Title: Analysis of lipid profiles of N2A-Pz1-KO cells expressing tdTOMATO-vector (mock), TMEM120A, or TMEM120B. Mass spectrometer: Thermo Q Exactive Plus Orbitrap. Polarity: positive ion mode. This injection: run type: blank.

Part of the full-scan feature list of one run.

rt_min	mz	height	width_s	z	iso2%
9.67	422.3261	1.9e4	13	-	-
9.67	761.5805	1.8e4	12	-	-
9.67	344.2145	1.8e4	11	-	-
9.67	507.2642	1.6e4	10	-	-
9.67	384.3102	1.6e4	40	-	-
9.67	342.2693	1.5e4	9	-	-
9.68	453.4410	5.6e4	15	-	-
9.68	469.3131	3.0e4	12	-	-
9.68	550.4052	1.7e4	13	-	-
9.68	333.2457	1.4e4	8	-	-
9.68	312.2894	1.4e4	13	-	-
9.68	439.4254	5.8e4	15	1	-
9.68	374.3023	4.9e4	14	-	-
9.68	466.3735	1.4e4	16	-	-
9.69	362.3625	4.3e4	12	-	-
9.69	380.1980	2.2e4	11	-	-
9.69	363.2275	2.2e4	13	-	-
9.69	386.1567	2.0e4	12	-	-
9.69	655.0012	1.3e4	35	-	-
9.70	336.2910	1.6e4	16	-	-
9.70	313.2349	1.3e4	30	-	-
9.71	443.3340	3.9e4	11	-	-
9.71	309.2785	3.7e4	31	-	-
9.71	311.1791	2.4e4	16	-	-
9.71	365.1931	1.7e4	13	-	-
9.71	348.3470	1.6e4	20	-	-
9.72	468.2952	3.0e4	12	-	-
9.72	684.3957	2.5e4	34	-	-
9.72	388.2688	1.5e4	21	-	-
9.73	716.5512	4.2e4	19	1	-
9.73	338.1593	3.3e4	11	-	-
9.73	341.2469	2.4e4	13	-	-
9.73	454.4443	2.0e4	15	-	-
9.73	346.2162	1.9e4	13	-	-
9.74	528.3921	2.2e4	7	2	-
9.74	508.4570	1.5e4	12	-	-
9.74	469.2907	1.4e4	6	-	-
9.75	402.2788	2.1e4	11	-	-
9.76	372.2741	1.4e4	15	-	-
9.77	332.2006	2.3e4	12	-	-
9.77	689.4915	1.5e4	14	2	-
9.77	397.3783	1.5e4	12	-	-
9.79	359.2216	2.1e4	11	-	-
9.79	414.1125	1.4e4	17	-	-
9.80	478.4464	2.5e4	16	1	-
9.80	309.1483	1.8e4	11	-	-
9.81	399.3077	2.8e4	13	-	-
9.81	342.3364	2.4e4	15	-	-
9.82	310.2162	4.0e4	11	-	-
9.83	377.3259	3.5e4	13	-	-
9.83	441.2965	2.4e4	21	-	-
9.83	667.4786	1.9e4	11	2	-
9.84	464.4307	4.3e4	16	-	-
9.84	426.3575	1.5e4	17	-	-
9.84	484.3654	1.5e4	15	-	-
9.84	403.2818	1.4e4	17	-	-
9.86	320.2793	3.4e4	60	-	-
9.86	379.2384	2.1e4	10	-	-
9.86	645.9671	1.7e4	11	-	-
9.86	422.3474	1.7e4	17	-	-
9.87	398.3261	1.6e4	24	-	-
9.87	390.3209	1.3e4	45	-	-
9.87	307.2628	2.7e4	13	-	-
9.87	422.3837	2.1e4	16	-	-
9.88	645.4655	2.4e4	10	-	-
9.88	310.2738	2.1e4	24	-	-
9.88	391.2512	1.8e4	11	-	-
9.88	354.2636	1.6e4	24	-	-
9.88	357.3554	1.3e4	23	-	-
9.89	582.2071	4.0e4	11	1	31
9.89	421.2710	3.1e4	20	1	-
9.89	559.1311	2.5e4	10	-	-
9.89	490.4100	2.3e4	11	-	-
9.89	425.2869	2.0e4	10	-	-
9.89	363.2288	1.9e4	12	-	-
9.89	421.3351	1.4e4	13	-	-
9.90	339.3255	1.8e4	25	-	-
9.90	455.3118	1.7e4	26	-	-
9.92	585.4765	3.2e4	19	-	-
9.93	332.3156	4.4e4	13	-	-
9.93	537.1493	4.4e4	11	1	25
9.93	623.4523	2.4e4	10	2	-
9.93	504.4257	1.9e4	11	-	-
9.93	315.2294	1.6e4	45	-	-
9.93	310.2430	3.0e4	12	-	-
9.94	390.1066	1.8e4	13	-	-
9.94	433.3305	1.3e4	40	-	-
9.95	303.2320	3.5e4	32	-	-
9.96	355.0697	3.2e4	12	-	-
9.96	862.6459	1.7e4	10	-	-
9.96	329.2450	1.5e4	19	-	-
9.96	396.3833	1.4e4	33	-	-
9.97	601.4393	3.4e4	6	2	-
9.97	400.3592	1.4e4	13	-	-
9.99	420.4044	5.9e4	16	1	-
9.99	434.4201	2.6e4	15	-	-
10.01	355.2816	3.9e4	11	-	-
10.01	579.4264	2.8e4	8	2	-
10.01	351.2500	2.2e4	25	-	-
10.02	418.3693	1.5e4	16	-	-
